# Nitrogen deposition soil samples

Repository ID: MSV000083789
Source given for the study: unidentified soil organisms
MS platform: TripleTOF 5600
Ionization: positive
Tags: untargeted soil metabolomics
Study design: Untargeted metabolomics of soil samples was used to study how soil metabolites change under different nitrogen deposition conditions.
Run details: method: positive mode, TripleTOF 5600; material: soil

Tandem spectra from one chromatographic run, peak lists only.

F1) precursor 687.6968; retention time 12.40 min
  [105.0704,69]
  [386.3405,286]
  [387.3453,642]
  [403.3684,124]
  [404.3716,218]
  [669.6188,69]
  [670.6301,999]
  [671.6257,20]

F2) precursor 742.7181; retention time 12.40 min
  [74.0983,341]
  [105.0709,56]
  [384.3367,74]
  [386.3428,587]
  [647.6255,92]
  [665.5887,129]
  [667.6287,105]
  [669.6284,95]
  [683.6515,164]
  [742.7191,999]

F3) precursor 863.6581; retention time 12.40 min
  [88.9401,24]
  [116.9683,97]
  [134.9823,37]
  [195.0360,999]
  [386.3449,31]
  [863.6505,728]

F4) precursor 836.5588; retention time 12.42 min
  [313.2810,685]
  [337.2739,463]
  [386.3392,950]
  [575.4797,302]
  [665.5776,325]
  [665.6041,999]
  [669.6215,233]
  [669.6541,280]
  [701.6165,644]
  [836.5560,755]

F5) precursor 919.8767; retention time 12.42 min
  [381.3862,107]
  [619.6057,77]
  [645.6241,770]
  [663.6308,91]
  [663.6486,91]
  [901.8783,111]
  [919.8788,999]

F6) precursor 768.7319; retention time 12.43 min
  [100.1127,191]
  [105.0696,53]
  [386.3435,593]
  [403.3681,204]
  [403.3850,83]
  [669.6279,698]
  [708.6093,106]
  [709.6821,66]
  [723.5964,284]
  [768.7289,999]

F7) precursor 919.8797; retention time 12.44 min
  [381.3724,68]
  [381.3874,106]
  [619.6012,98]
  [645.6266,978]
  [663.6331,144]
  [663.6756,76]
  [901.8558,94]
  [901.8879,20]
  [919.8702,999]

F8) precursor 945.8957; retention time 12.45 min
  [364.3534,75]
  [364.3686,50]
  [381.3974,205]
  [643.6064,89]
  [645.6229,999]
  [650.6506,89]
  [650.6741,112]
  [663.6254,113]
  [927.8923,53]
  [945.8932,564]

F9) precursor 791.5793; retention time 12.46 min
  [122.0967,287]
  [123.0993,117]
  [283.0182,89]
  [666.6004,77]
  [666.6186,136]
  [701.6024,35]
  [702.6231,288]
  [723.5676,346]
  [723.5948,999]
  [745.5929,54]

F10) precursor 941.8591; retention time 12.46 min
  [384.3176,30]
  [385.3304,56]
  [402.3543,48]
  [640.5663,49]
  [640.5891,35]
  [667.5910,56]
  [668.6116,104]
  [685.6210,59]
  [924.8522,145]
  [941.8584,999]

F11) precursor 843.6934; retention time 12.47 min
  [101.0766,62]
  [195.0360,904]
  [383.3975,607]
  [649.6320,79]
  [649.6443,132]
  [649.6620,999]
  [693.6227,218]
  [723.5974,945]
  [723.6365,167]
  [843.6980,300]

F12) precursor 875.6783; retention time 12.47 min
  [195.0341,192]
  [381.3834,205]
  [645.6274,999]
  [645.6661,92]
  [663.6512,149]
  [681.5997,113]
  [681.6418,453]
  [681.6699,95]
  [723.6403,78]
  [875.6808,107]

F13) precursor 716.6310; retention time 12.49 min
  [358.3121,436]
  [384.3285,578]
  [387.3443,445]
  [401.3554,420]
  [639.5764,999]
  [657.6069,365]
  [663.5811,378]
  [667.6119,466]
  [671.6316,846]
  [681.6091,410]

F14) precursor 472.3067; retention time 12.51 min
  [55.0590,45]
  [83.0860,82]
  [100.1136,999]
  [315.1794,71]
  [352.1752,113]

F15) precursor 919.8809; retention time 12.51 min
  [364.3544,29]
  [381.3834,117]
  [619.5848,47]
  [619.6112,145]
  [645.6272,717]
  [663.5944,29]
  [663.6216,97]
  [901.8467,79]
  [901.8842,73]
  [919.8811,999]

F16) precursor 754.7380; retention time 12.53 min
  [363.2711,54]
  [364.3559,58]
  [364.3666,54]
  [381.3876,230]
  [395.1562,56]
  [645.6311,999]
  [663.6466,282]
  [665.6417,63]
  [681.6476,877]
  [686.6434,80]

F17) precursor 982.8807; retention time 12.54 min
  [384.3411,72]
  [386.3364,92]
  [401.3512,342]
  [403.3768,78]
  [639.5801,93]
  [665.5968,685]
  [667.6136,491]
  [667.6430,141]
  [965.8673,999]
  [965.9078,91]

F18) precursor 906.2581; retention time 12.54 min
  [147.0667,30]
  [207.0315,40]
  [221.0838,100]
  [281.0500,115]
  [341.0165,206]
  [355.0697,355]
  [415.0364,39]
  [429.0867,464]
  [503.1051,33]
  [906.2555,999]

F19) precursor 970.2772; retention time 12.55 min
  [80.0505,999]
  [81.0534,100]
  [281.0468,82]
  [341.0012,91]
  [355.0713,108]
  [667.6049,148]
  [668.5828,127]
  [668.6235,106]
  [906.2668,99]
  [970.2902,128]

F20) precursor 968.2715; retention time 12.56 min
  [80.0504,999]
  [384.3263,92]
  [401.3536,162]
  [403.3723,157]
  [665.5997,135]
  [666.5717,81]
  [666.5913,108]
  [667.6083,418]
  [668.5959,155]
  [668.6284,175]

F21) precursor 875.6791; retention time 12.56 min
  [195.0356,259]
  [381.3855,146]
  [645.6317,997]
  [646.6268,184]
  [663.6346,420]
  [663.6571,47]
  [663.6815,146]
  [681.6520,999]
  [875.6701,141]
  [875.6862,107]

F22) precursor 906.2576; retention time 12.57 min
  [207.0329,36]
  [221.0849,102]
  [267.0004,29]
  [281.0521,120]
  [341.0187,167]
  [355.0706,294]
  [415.0391,30]
  [429.0881,426]
  [503.1109,34]
  [906.2542,999]

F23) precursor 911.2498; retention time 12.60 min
  [283.0450,411]
  [284.0596,339]
  [343.0143,480]
  [355.0647,488]
  [356.0699,543]
  [357.0741,435]
  [358.0692,327]
  [431.0875,717]
  [432.0822,538]
  [911.2596,999]

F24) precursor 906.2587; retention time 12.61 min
  [207.0322,37]
  [221.0823,96]
  [267.0019,44]
  [281.0486,115]
  [341.0190,157]
  [355.0671,287]
  [429.0873,369]
  [503.1004,40]
  [724.6061,38]
  [906.2596,999]

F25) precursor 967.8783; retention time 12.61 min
  [384.3262,141]
  [386.3419,159]
  [401.3520,160]
  [403.3687,139]
  [665.5947,20]
  [667.6125,999]
  [949.8729,186]
  [967.8785,860]

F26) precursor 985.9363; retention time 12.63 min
  [384.3272,83]
  [386.3413,73]
  [401.3514,96]
  [402.3535,57]
  [403.3688,71]
  [666.5996,62]
  [667.6097,357]
  [668.6161,673]
  [950.8724,167]
  [968.8820,999]

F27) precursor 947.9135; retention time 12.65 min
  [381.3848,61]
  [383.3987,38]
  [645.6250,48]
  [647.6452,777]
  [663.6275,18]
  [929.8986,113]
  [947.9101,999]

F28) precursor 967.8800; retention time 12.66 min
  [384.3248,132]
  [386.3417,183]
  [401.3522,150]
  [403.3683,137]
  [665.5974,23]
  [667.6104,999]
  [949.8622,178]
  [967.8765,824]

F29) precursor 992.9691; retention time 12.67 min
  [383.4102,34]
  [647.6425,711]
  [689.6046,81]
  [929.8612,23]
  [929.8905,66]
  [947.9099,999]
  [947.9740,41]
  [989.8628,619]
  [989.9453,26]

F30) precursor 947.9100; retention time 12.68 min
  [364.3566,18]
  [366.3739,19]
  [381.3828,67]
  [383.3978,53]
  [645.6197,20]
  [647.6418,799]
  [929.8934,131]
  [947.9057,999]

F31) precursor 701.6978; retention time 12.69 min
  [105.0705,27]
  [117.0701,20]
  [131.0853,26]
  [355.2993,68]
  [367.2996,28]
  [384.3256,511]
  [401.3523,397]
  [665.5954,999]
  [666.5987,51]
  [683.6069,199]

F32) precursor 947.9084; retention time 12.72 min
  [364.3570,17]
  [381.3831,68]
  [383.3976,59]
  [645.6189,20]
  [647.6411,827]
  [929.8950,118]
  [947.9072,999]

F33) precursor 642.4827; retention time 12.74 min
  [276.2259,222]
  [318.2785,276]
  [360.3196,361]
  [360.3464,80]
  [381.2932,302]
  [557.2538,415]
  [563.4531,650]
  [563.4718,351]
  [624.4745,106]
  [642.4756,999]

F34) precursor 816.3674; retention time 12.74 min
  [114.1279,33]
  [116.1058,25]
  [133.0645,21]
  [145.0616,6]
  [145.0687,19]
  [159.0867,7]
  [163.0745,50]
  [171.0776,34]
  [681.6094,14]
  [816.3640,999]

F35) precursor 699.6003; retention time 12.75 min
  [382.3180,115]
  [384.3222,462]
  [399.3492,228]
  [401.3548,361]
  [663.5732,999]
  [663.6115,285]
  [664.5792,161]
  [681.6036,579]
  [681.6382,145]
  [699.6049,953]

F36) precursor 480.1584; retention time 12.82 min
  [71.0846,45]
  [107.0525,42]
  [107.9686,28]
  [147.0814,49]
  [281.0573,68]
  [335.1284,74]
  [355.0706,76]
  [373.1839,78]
  [381.2889,131]
  [395.1854,999]

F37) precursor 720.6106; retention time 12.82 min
  [385.3323,185]
  [386.3347,140]
  [401.3569,79]
  [402.3564,103]
  [403.3565,76]
  [667.5974,999]
  [685.5799,68]
  [685.6221,135]
  [703.6140,552]
  [720.6102,185]

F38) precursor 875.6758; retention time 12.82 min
  [195.0316,95]
  [195.0464,34]
  [381.3813,120]
  [385.3263,48]
  [645.6368,999]
  [663.6223,32]
  [663.6404,63]
  [681.6238,193]
  [681.6520,687]
  [681.6883,129]

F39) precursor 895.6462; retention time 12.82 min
  [116.9715,127]
  [195.0361,999]
  [401.3506,25]
  [645.6089,85]
  [665.6013,671]
  [665.6403,43]
  [683.6191,273]
  [701.6134,552]
  [895.6476,947]

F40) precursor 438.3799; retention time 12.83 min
  [91.0557,238]
  [105.0696,196]
  [107.0492,274]
  [107.9639,190]
  [121.0659,101]
  [133.0646,699]
  [163.0734,455]
  [235.1114,102]
  [271.1343,164]
  [353.1352,999]

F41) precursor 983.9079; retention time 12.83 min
  [355.3057,23]
  [384.3280,175]
  [401.3500,233]
  [665.5930,999]
  [683.6143,136]
  [947.8239,54]
  [947.8699,45]
  [965.8636,268]
  [966.8687,25]

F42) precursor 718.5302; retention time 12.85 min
  [355.2995,51]
  [384.3262,401]
  [401.3524,323]
  [665.5955,999]
  [683.6061,230]
  [701.6170,475]

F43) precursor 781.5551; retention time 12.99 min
  [291.2224,28]
  [395.1877,49]
  [419.2527,34]
  [646.6180,278]
  [646.6604,63]
  [682.6395,43]
  [682.6652,172]
  [723.5980,999]
  [723.6406,144]

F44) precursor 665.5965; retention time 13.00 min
  [100.1127,74]
  [364.3554,25]
  [366.3717,80]
  [381.3880,239]
  [383.4008,180]
  [384.3235,82]
  [401.3622,56]
  [647.6429,999]
  [648.6507,27]
  [665.6059,136]

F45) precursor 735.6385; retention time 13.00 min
  [100.1121,115]
  [364.3600,244]
  [366.3822,196]
  [381.3692,225]
  [381.3909,547]
  [383.3978,999]
  [384.3323,201]
  [647.6546,195]
  [682.5960,368]

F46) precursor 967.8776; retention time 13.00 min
  [355.2980,21]
  [384.3231,173]
  [386.3389,22]
  [401.3497,274]
  [647.5839,20]
  [665.5953,982]
  [667.6072,123]
  [683.6093,158]
  [949.8624,187]
  [967.8812,999]

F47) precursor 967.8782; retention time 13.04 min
  [384.3251,243]
  [401.3526,284]
  [665.5964,999]
  [667.6103,71]
  [683.6056,132]
  [949.8586,201]
  [967.8765,983]

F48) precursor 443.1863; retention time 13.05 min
  [43.0583,8]
  [59.0506,9]
  [86.0966,8]
  [102.1257,11]
  [102.1306,9]
  [109.1010,10]
  [120.0809,10]
  [175.1353,12]
  [370.2252,12]
  [443.1835,999]

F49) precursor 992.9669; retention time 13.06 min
  [364.3593,48]
  [381.3834,47]
  [645.6282,528]
  [647.6454,124]
  [663.6378,103]
  [708.5856,25]
  [929.8763,63]
  [929.9283,77]
  [947.9091,999]

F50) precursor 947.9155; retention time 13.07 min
  [364.3578,28]
  [381.3822,98]
  [645.6260,750]
  [647.6417,75]
  [663.6368,137]
  [929.8935,133]
  [947.9063,999]

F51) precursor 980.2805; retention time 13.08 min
  [207.0329,32]
  [221.0842,92]
  [281.0501,213]
  [295.1008,33]
  [341.0182,115]
  [355.0706,191]
  [415.0366,51]
  [429.0880,294]
  [503.1073,164]
  [980.2744,999]

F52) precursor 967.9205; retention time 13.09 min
  [384.3252,234]
  [386.3362,26]
  [401.3527,267]
  [403.3685,24]
  [665.5959,999]
  [667.6124,126]
  [683.6048,127]
  [949.8654,159]

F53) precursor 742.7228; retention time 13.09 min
  [384.3252,204]
  [386.3400,475]
  [403.3647,320]
  [414.3718,697]
  [431.3956,178]
  [665.5829,300]
  [665.6116,253]
  [683.6418,240]
  [697.6490,999]
  [742.7227,749]

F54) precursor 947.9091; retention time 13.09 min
  [364.3558,24]
  [381.3827,92]
  [645.6245,691]
  [647.6362,34]
  [663.6298,123]
  [929.8829,143]
  [947.9076,999]

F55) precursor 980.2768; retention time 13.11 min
  [207.0309,22]
  [221.0843,73]
  [281.0505,168]
  [295.1051,41]
  [341.0200,97]
  [355.0703,175]
  [415.0352,39]
  [429.0893,221]
  [503.1020,215]
  [980.2758,999]

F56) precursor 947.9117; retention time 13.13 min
  [364.3580,29]
  [381.3850,96]
  [645.6256,736]
  [647.6389,48]
  [663.6365,118]
  [929.8950,152]
  [947.9061,999]

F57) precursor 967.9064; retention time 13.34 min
  [384.3271,404]
  [386.3406,155]
  [401.3541,369]
  [403.3651,119]
  [665.5966,920]
  [666.5915,46]
  [667.6141,999]
  [683.5933,169]
  [949.8372,83]
  [949.8747,228]

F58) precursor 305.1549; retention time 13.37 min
  [58.0673,21]
  [91.0543,253]
  [91.0626,80]
  [92.0575,390]
  [212.2298,204]
  [213.2300,41]
  [305.1536,999]

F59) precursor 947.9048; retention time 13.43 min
  [364.3394,40]
  [381.3844,59]
  [383.3904,12]
  [645.6246,329]
  [647.6399,370]
  [663.6376,57]
  [663.6627,12]
  [929.8998,147]
  [930.8946,11]
  [947.9044,999]

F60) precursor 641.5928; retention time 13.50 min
  [105.0708,391]
  [195.0362,396]
  [353.1404,291]
  [358.3145,999]
  [360.3220,343]
  [375.3306,366]
  [386.3422,811]
  [395.1850,342]
  [557.2478,982]
  [641.5956,536]

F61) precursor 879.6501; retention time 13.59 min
  [195.0357,999]
  [384.3143,46]
  [386.3437,55]
  [579.5375,57]
  [580.5342,57]
  [667.5839,91]
  [667.6163,225]
  [685.6222,394]
  [794.4938,53]
  [879.6451,784]

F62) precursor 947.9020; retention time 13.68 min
  [364.3646,19]
  [381.3786,72]
  [645.6319,357]
  [647.6467,454]
  [663.6368,20]
  [929.8596,21]
  [929.8892,15]
  [929.9123,44]
  [930.9036,23]
  [947.9069,999]

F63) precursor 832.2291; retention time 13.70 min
  [195.0344,73]
  [221.0838,258]
  [266.9945,71]
  [281.0530,283]
  [295.1070,74]
  [341.0249,168]
  [355.0671,653]
  [415.0274,71]
  [429.0902,125]
  [832.2382,999]

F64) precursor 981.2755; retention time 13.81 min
  [281.0537,106]
  [282.0512,116]
  [355.0648,109]
  [356.0715,94]
  [429.0899,131]
  [430.0894,137]
  [504.0996,211]
  [665.6169,71]
  [841.3450,64]
  [981.2713,999]

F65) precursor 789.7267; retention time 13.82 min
  [384.3326,341]
  [402.3592,258]
  [666.5964,663]
  [694.6164,498]
  [702.6314,741]
  [704.5954,301]
  [704.6310,999]
  [730.6661,388]
  [773.3647,378]
  [773.4059,294]

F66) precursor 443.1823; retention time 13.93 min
  [81.0720,32]
  [86.0966,49]
  [443.1861,999]

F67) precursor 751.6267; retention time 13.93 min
  [708.6043,999]
  [708.6472,112]
  [751.6217,405]

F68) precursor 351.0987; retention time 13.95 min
  [101.0609,53]
  [351.0962,999]

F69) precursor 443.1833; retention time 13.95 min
  [85.1003,999]
  [114.1302,868]

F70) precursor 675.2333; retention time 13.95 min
  [105.0719,47]
  [358.3104,43]
  [376.3394,59]
  [385.3325,82]
  [401.3560,30]
  [402.3498,152]
  [617.3135,94]
  [640.5870,336]
  [658.6110,97]
  [675.2338,999]

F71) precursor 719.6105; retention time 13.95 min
  [356.3043,28]
  [384.3247,177]
  [385.3294,262]
  [401.3496,159]
  [402.3578,196]
  [665.6078,33]
  [666.5982,999]
  [684.6123,251]
  [702.6209,541]
  [719.6189,225]

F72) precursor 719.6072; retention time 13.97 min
  [356.3037,27]
  [384.3257,174]
  [385.3290,230]
  [401.3509,146]
  [402.3539,189]
  [666.5970,999]
  [684.6063,202]
  [702.6216,444]
  [719.6069,382]

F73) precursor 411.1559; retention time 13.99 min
  [80.0513,106]
  [217.0172,999]
  [217.0278,261]
  [353.1295,831]
  [394.3294,351]

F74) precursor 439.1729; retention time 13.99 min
  [80.0506,544]
  [107.0549,273]
  [119.0870,145]
  [276.2339,354]
  [318.2767,332]
  [354.1328,200]
  [360.3232,856]
  [371.1286,103]
  [371.1626,154]
  [439.1673,999]

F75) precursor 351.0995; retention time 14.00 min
  [272.8811,124]
  [351.1036,999]

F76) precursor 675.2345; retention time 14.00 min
  [226.9543,35]
  [358.3215,82]
  [359.3382,44]
  [376.3343,34]
  [385.3293,113]
  [401.3633,58]
  [402.3555,70]
  [640.5781,110]
  [640.6029,285]
  [675.2368,999]

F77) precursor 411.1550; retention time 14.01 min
  [45.0360,6]
  [80.0476,61]
  [80.9489,33]
  [108.0472,15]
  [121.0612,16]
  [217.0187,50]
  [217.1646,21]
  [353.1328,64]
  [411.1509,999]

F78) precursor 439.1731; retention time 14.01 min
  [80.0507,157]
  [107.0475,66]
  [164.0898,70]
  [276.2301,182]
  [318.2736,270]
  [353.1307,91]
  [354.1321,74]
  [360.3355,155]
  [371.1421,35]
  [439.1705,999]

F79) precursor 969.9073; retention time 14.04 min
  [386.3421,125]
  [401.3574,81]
  [402.3499,61]
  [667.6058,334]
  [668.6285,157]
  [668.6512,99]
  [739.5307,231]
  [739.5751,999]
  [952.8488,118]
  [952.8840,289]

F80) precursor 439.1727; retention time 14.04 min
  [80.0501,126]
  [107.0484,38]
  [163.0742,71]
  [276.2252,143]
  [318.2907,261]
  [354.1446,92]
  [360.3193,47]
  [360.3354,116]
  [371.1508,95]
  [439.1729,999]

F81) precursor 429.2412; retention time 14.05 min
  [80.9487,44]
  [98.9186,25]
  [117.0995,54]
  [429.2425,999]

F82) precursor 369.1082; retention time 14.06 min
  [89.0620,893]
  [198.1810,999]
  [243.0519,369]

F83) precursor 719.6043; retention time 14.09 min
  [355.3029,22]
  [356.2996,26]
  [384.3257,181]
  [385.3278,279]
  [401.3517,158]
  [402.3560,199]
  [666.5980,999]
  [684.6067,226]
  [702.6183,555]
  [719.6066,602]

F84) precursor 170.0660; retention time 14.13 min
  [66.0203,124]
  [68.9837,999]
  [84.9611,33]
  [86.9934,342]
  [96.9891,24]
  [110.0091,180]
  [129.0405,28]

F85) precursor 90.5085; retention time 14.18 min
  [40.0203,39]
  [41.0297,99]
  [49.9888,43]
  [56.9656,80]
  [57.9363,999]
  [73.9298,32]
  [81.9389,51]
  [83.9380,178]
  [83.9948,31]
  [84.9438,58]

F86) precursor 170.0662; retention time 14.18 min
  [55.9367,68]
  [66.0201,105]
  [67.9393,72]
  [68.9838,999]
  [84.9596,138]
  [86.9941,237]
  [87.9580,63]
  [96.9344,95]
  [110.0067,45]
  [110.0203,40]

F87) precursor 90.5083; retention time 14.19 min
  [41.0278,50]
  [55.9345,43]
  [56.9648,44]
  [57.9358,999]
  [71.9507,38]
  [72.9379,38]
  [73.9300,49]
  [81.9362,106]
  [83.9381,203]
  [84.9442,39]

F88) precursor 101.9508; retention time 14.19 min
  [41.0416,178]
  [42.0384,141]
  [43.0204,198]
  [43.0568,118]
  [43.0624,102]
  [55.9587,999]
  [58.0677,94]
  [60.0463,77]
  [71.9526,533]
  [101.9506,293]

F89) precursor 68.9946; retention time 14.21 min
  [41.0270,44]
  [43.0229,43]
  [55.9357,999]

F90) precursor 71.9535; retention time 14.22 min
  [55.9390,131]
  [55.9579,751]
  [56.9657,152]
  [71.9535,999]

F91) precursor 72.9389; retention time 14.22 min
  [43.0202,999]
  [45.0374,51]
  [49.9914,162]
  [55.0557,284]
  [55.0628,114]
  [55.9391,315]
  [57.0337,231]
  [72.9384,490]

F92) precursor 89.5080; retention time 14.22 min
  [55.9365,295]
  [71.9309,41]
  [72.9391,119]
  [79.9472,48]
  [81.9389,999]
  [82.9397,34]
  [82.9975,40]

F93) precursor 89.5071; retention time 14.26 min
  [55.9373,284]
  [68.9946,26]
  [71.9327,29]
  [72.9392,146]
  [77.9982,22]
  [79.9407,33]
  [80.9442,32]
  [81.9385,999]
  [82.9979,20]

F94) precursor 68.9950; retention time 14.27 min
  [40.0224,49]
  [41.0271,27]
  [55.9359,999]
  [55.9567,27]
  [56.9376,34]

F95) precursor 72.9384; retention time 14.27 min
  [43.0027,217]
  [43.0215,999]
  [45.0167,55]
  [45.0366,55]
  [49.9975,58]
  [53.0412,241]
  [55.0568,368]
  [55.9363,587]
  [72.9403,423]

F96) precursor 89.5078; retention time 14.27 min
  [40.0242,39]
  [42.0376,33]
  [43.0212,28]
  [55.9372,198]
  [72.9383,124]
  [78.0013,24]
  [81.9385,999]
  [82.9964,50]

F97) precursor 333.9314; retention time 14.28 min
  [84.9595,999]
  [127.8862,246]
  [156.8890,752]
  [157.8975,182]
  [158.8872,365]
  [158.9054,183]
  [172.8617,127]
  [202.8870,447]
  [225.8155,290]
  [228.8763,219]

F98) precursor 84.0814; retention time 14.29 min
  [41.0275,41]
  [41.0423,276]
  [42.0371,999]
  [43.0565,224]
  [57.9370,219]
  [67.9952,30]

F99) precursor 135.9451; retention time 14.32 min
  [55.9373,111]
  [65.0408,357]
  [71.9308,188]
  [72.9377,644]
  [91.0547,999]
  [93.0570,107]
  [106.0640,86]
  [109.0154,87]
  [120.0825,294]
  [121.0898,132]

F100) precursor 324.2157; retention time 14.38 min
  [46.0679,761]
  [84.9595,544]
  [87.0441,275]
  [130.9780,338]
  [149.0245,757]
  [192.8654,410]
  [202.9004,336]
  [205.8931,339]
  [236.8491,999]
  [246.8609,278]

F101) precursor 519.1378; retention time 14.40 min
  [147.0657,452]
  [207.0340,68]
  [221.0845,121]
  [281.0500,999]
  [299.0616,164]
  [326.9665,391]
  [341.0262,150]
  [383.9549,79]
  [415.0316,496]
  [503.0929,227]

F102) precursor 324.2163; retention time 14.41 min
  [46.0684,998]
  [84.9583,859]
  [87.0448,519]
  [97.0653,274]
  [149.0217,917]
  [156.8919,465]
  [172.8687,244]
  [174.8715,245]
  [201.8910,330]
  [236.8421,999]
